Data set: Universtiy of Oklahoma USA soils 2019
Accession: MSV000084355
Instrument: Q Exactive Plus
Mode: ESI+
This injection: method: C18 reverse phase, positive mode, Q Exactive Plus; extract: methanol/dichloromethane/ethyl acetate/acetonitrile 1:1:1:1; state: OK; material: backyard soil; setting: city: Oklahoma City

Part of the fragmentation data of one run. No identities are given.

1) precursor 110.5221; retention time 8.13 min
strong (>30%): 87.0044 88.0046 97.0098
medium (5-30%): 69.0453 72.9376 77.9992 96.0096 99.0140
weak (<5%): 70.0657 78.9994 83.0608 90.9481 93.0450

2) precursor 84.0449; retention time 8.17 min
strong (>30%): 84.0448
medium (5-30%): 56.0502

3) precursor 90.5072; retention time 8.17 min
strong (>30%): 72.0813
weak (<5%): 57.8226 59.6375

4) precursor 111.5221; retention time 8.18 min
strong (>30%): 88.0045 89.0023 97.0098
medium (5-30%): 70.0631 70.0660 98.0075
weak (<5%): 77.0135 78.9992

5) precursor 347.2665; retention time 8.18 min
strong (>30%): 347.2657
weak (<5%): 80.9481 173.0509

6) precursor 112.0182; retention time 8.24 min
strong (>30%): 89.0023 98.0076 112.0181
medium (5-30%): 88.0046
weak (<5%): 70.0657 107.0126

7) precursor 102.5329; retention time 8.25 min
strong (>30%): 56.9655 79.0183
medium (5-30%): 70.0130 88.0233

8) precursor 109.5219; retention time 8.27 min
strong (>30%): 87.0044
medium (5-30%): 69.0452 72.9376 77.9992 86.0066 96.0095 98.0139
weak (<5%): 67.0548 74.9981 89.0086 93.0450

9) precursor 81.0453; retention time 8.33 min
strong (>30%): 54.0346 79.0548 81.0452
medium (5-30%): 65.9547 71.9088

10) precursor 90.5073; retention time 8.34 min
strong (>30%): 72.0813
medium (5-30%): 65.0392 70.0655
weak (<5%): 59.0499

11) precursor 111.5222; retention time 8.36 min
strong (>30%): 88.0046 89.0023 97.0098
medium (5-30%): 78.9994 98.0074 100.0126

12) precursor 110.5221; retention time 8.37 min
strong (>30%): 87.0044 88.0046 97.0097
medium (5-30%): 69.0453 78.9991 96.0094
weak (<5%): 70.0657 77.9995 83.0608 93.0452 99.0136 106.0149

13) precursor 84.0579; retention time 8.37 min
strong (>30%): 56.0502 84.0559
weak (<5%): 60.9503

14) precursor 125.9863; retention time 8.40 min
strong (>30%): 84.9601
medium (5-30%): 102.9703 125.9861
weak (<5%): 59.0610 68.0498 84.0450 84.0560 85.0764

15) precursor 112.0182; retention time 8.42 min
strong (>30%): 89.0023 98.0076
medium (5-30%): 88.0047 112.0180
weak (<5%): 79.9972 100.0118

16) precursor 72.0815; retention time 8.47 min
strong (>30%): 55.0549 72.0813
medium (5-30%): 57.0581
weak (<5%): 53.0393 55.0184 56.0501

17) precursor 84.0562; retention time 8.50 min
strong (>30%): 56.0502 84.0560
weak (<5%): 57.0535 60.0044

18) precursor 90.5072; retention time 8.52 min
strong (>30%): 72.0813
medium (5-30%): 65.0390 70.0656

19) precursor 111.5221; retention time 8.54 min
strong (>30%): 88.0046 89.0023 97.0098 98.0075
medium (5-30%): 70.0657 78.9993 100.0136
weak (<5%): 57.9354 106.0150

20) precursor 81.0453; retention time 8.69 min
strong (>30%): 54.0345 81.0452
medium (5-30%): 62.9909 79.0547

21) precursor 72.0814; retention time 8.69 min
strong (>30%): 55.0549 72.0813
medium (5-30%): 57.0579
weak (<5%): 55.0186

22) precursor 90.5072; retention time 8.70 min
strong (>30%): 72.0813
medium (5-30%): 71.9397
weak (<5%): 70.0656 72.0451

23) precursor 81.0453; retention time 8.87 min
strong (>30%): 54.0345 81.0452
medium (5-30%): 71.9087 79.0549

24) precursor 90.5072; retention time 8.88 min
strong (>30%): 72.0813
medium (5-30%): 70.0656
weak (<5%): 65.0391 82.0644

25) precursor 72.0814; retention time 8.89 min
strong (>30%): 55.0549 72.0813
medium (5-30%): 57.0579
weak (<5%): 53.0393 55.0185

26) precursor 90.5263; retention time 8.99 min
strong (>30%): 72.0813
medium (5-30%): 70.0657
weak (<5%): 56.8928

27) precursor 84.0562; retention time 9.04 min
strong (>30%): 56.0502 57.0535 84.0560

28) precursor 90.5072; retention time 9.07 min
strong (>30%): 72.0813
weak (<5%): 51.9990 53.0469 72.0450 81.0637

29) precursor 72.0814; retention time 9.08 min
strong (>30%): 55.0549 72.0813
medium (5-30%): 57.0580 69.6453
weak (<5%): 53.0392 55.0185 56.0503

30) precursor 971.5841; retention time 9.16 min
strong (>30%): 219.1737 369.2024 897.5096 938.5851 971.5822
medium (5-30%): 203.1426 301.1765 371.2195 413.2277 459.2335 677.3889 694.3657 703.4193 733.4295 734.4340 869.5134 896.5004 923.5663

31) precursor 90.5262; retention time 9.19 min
strong (>30%): 72.0813
medium (5-30%): 65.0388 66.0686 72.0447

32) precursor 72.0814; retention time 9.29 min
strong (>30%): 55.0549 72.0813
medium (5-30%): 57.0580 69.5102
weak (<5%): 53.0393 55.0185

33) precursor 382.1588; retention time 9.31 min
strong (>30%): 382.1605
medium (5-30%): 367.1364
weak (<5%): 73.0487 121.9345 143.8231 163.1567 171.0629 194.1334 353.1222 365.1211 366.1284 368.8429 380.1443

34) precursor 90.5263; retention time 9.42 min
strong (>30%): 72.0813
medium (5-30%): 72.0448
weak (<5%): 74.9055 78.9070

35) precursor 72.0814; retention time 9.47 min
strong (>30%): 55.0549 72.0813
medium (5-30%): 57.0580
weak (<5%): 53.0393 54.0345 55.0187 56.0502

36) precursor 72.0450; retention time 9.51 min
strong (>30%): 55.0549 57.0580 72.0449
medium (5-30%): 55.0185 56.0502 69.6512
weak (<5%): 54.0346

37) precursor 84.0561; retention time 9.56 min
strong (>30%): 56.0502 57.0536 84.0563
weak (<5%): 70.0428

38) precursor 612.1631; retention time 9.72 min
strong (>30%): 91.0578 223.0629 225.0426 299.0612 355.0695
medium (5-30%): 73.0474 114.0738 227.0220 266.9981 268.9770 281.0512 283.0299 285.0098 297.0811
weak (<5%): 225.0641 373.0790 577.8859

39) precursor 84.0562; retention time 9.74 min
strong (>30%): 56.0502 57.0535 84.0562
weak (<5%): 67.0296 67.0549

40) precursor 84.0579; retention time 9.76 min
strong (>30%): 56.0502 57.0535 84.0562

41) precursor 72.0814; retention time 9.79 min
strong (>30%): 55.0549 72.0813
medium (5-30%): 57.0580
weak (<5%): 53.0393 54.0346 55.0185 56.0502 70.0657

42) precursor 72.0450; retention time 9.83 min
strong (>30%): 55.0550 57.0580 72.0449
medium (5-30%): 55.0186 56.0502
weak (<5%): 53.0394 54.0345 70.0657

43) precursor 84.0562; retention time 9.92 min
strong (>30%): 56.0502 57.0535 84.0562
weak (<5%): 67.0547

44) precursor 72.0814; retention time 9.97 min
strong (>30%): 72.0813
medium (5-30%): 55.0550 57.0580
weak (<5%): 53.0393 54.0346 55.0186 56.0502 70.0656

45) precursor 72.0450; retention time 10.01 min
strong (>30%): 55.0550 57.0580 72.0450
medium (5-30%): 55.0186 56.0502
weak (<5%): 53.0394 54.0346 70.0658

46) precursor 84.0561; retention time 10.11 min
strong (>30%): 56.0502 57.0535 84.0563
weak (<5%): 67.0297 67.0548

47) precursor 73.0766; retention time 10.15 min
strong (>30%): 56.0502 73.0766
weak (<5%): 58.0613

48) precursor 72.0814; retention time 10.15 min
strong (>30%): 72.0813
medium (5-30%): 55.0549 57.0580
weak (<5%): 54.0346 55.0185 56.0501 70.0657

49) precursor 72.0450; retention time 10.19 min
strong (>30%): 55.0549 57.0580 72.0449
medium (5-30%): 55.0186 56.0502 70.0657
weak (<5%): 53.0393

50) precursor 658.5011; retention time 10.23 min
strong (>30%): 658.4999
medium (5-30%): 322.1257 434.2510 546.3741
weak (<5%): 70.9900 84.0347 128.0751 171.9873 225.0492 260.9738 292.8719 397.2123 403.4164 597.1913 653.0969

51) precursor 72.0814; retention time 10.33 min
strong (>30%): 72.0813
medium (5-30%): 55.0549 57.0580
weak (<5%): 53.0393 54.0346 55.0186 56.0502 70.0657

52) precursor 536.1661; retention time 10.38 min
strong (>30%): 91.0577 167.0552 299.0609
medium (5-30%): 73.0473 114.0735 149.0449 190.0718 225.0424 239.0947 266.9977 281.0498 283.0299 322.0770 344.9762 359.0280 415.0366 503.1068

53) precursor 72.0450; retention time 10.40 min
strong (>30%): 55.0549 57.0580 72.0449
medium (5-30%): 55.0185 56.0501
weak (<5%): 53.0393 54.0345 70.0657

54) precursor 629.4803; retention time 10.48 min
strong (>30%): 250.0625 306.1245 362.1871 418.2503 474.3127 530.3747 586.4384
medium (5-30%): 57.0706 174.0316
weak (<5%): 170.0361 184.0521 226.0990 230.0932

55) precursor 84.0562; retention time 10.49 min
strong (>30%): 56.0502 57.0536 84.0563
medium (5-30%): 67.0548
weak (<5%): 67.0296

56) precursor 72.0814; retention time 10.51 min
strong (>30%): 72.0813
medium (5-30%): 55.0550 57.0580
weak (<5%): 53.0393 54.0346 55.0186 56.0502 69.4677 70.0658

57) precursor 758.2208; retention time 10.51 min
strong (>30%): 73.0474 91.0578 114.0735 167.0553 225.0427 299.0612 359.0278
medium (5-30%): 149.0448 239.0947 266.9987 281.0503 283.0299 285.0096 344.9760 355.0692 415.0360 429.0880 503.1075

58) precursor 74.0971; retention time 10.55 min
strong (>30%): 56.0502 74.0970
weak (<5%): 57.0342 57.0706

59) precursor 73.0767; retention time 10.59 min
strong (>30%): 56.0502 73.0766

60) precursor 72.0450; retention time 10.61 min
strong (>30%): 55.0550 57.0580 72.0450
medium (5-30%): 55.0186 56.0502
weak (<5%): 53.0394 54.0346 70.0657

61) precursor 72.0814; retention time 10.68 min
strong (>30%): 72.0813
medium (5-30%): 55.0549 57.0580
weak (<5%): 53.0392 55.0185 56.0502 70.0657

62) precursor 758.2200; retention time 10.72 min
strong (>30%): 73.0473 91.0577 114.0735 167.0556 225.0428 299.0609 359.0279
medium (5-30%): 149.0445 221.0844 239.0944 266.9999 281.0515 283.0300 344.9733 355.0703 415.0372 429.0858 503.1082

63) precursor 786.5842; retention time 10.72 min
strong (>30%): 786.5827
medium (5-30%): 432.1978 450.2085 562.3312 674.4605
weak (<5%): 98.1020 162.1165 319.6789 327.0220 376.1382 469.3777 488.2602 544.3292

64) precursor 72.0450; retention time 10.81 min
strong (>30%): 55.0550 57.0580 72.0450
medium (5-30%): 55.0186 56.0502
weak (<5%): 53.0393 70.0657

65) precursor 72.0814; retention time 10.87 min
strong (>30%): 72.0813
medium (5-30%): 55.0549 57.0580
weak (<5%): 53.0394 55.0186 56.0502 70.0658

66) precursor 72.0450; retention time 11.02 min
strong (>30%): 55.0549 57.0580 72.0449
medium (5-30%): 55.0185 56.0502 70.0657
weak (<5%): 53.0393

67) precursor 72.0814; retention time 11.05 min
strong (>30%): 72.0813
medium (5-30%): 55.0186 55.0549 57.0580
weak (<5%): 53.0393 56.0502 70.0656

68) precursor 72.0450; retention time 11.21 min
strong (>30%): 55.0549 57.0580 72.0449
medium (5-30%): 55.0186 56.0502
weak (<5%): 53.0393 70.0657

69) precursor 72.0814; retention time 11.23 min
strong (>30%): 72.0813
medium (5-30%): 55.0549 57.0580
weak (<5%): 53.0392 55.0186 56.0502 70.0657

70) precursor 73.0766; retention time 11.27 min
strong (>30%): 56.0502 73.0765

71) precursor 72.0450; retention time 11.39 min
strong (>30%): 55.0550 57.0580 72.0450
medium (5-30%): 55.0186 56.0502 70.0657
weak (<5%): 53.0393

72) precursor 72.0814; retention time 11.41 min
strong (>30%): 55.0550 72.0813
medium (5-30%): 55.0186 57.0580
weak (<5%): 53.0394 56.0502 70.0657

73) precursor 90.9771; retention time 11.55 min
strong (>30%): 65.0393 73.0845

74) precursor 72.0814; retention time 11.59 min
strong (>30%): 72.0813
medium (5-30%): 55.0186 55.0550 57.0580
weak (<5%): 53.0393 56.0502 70.0658
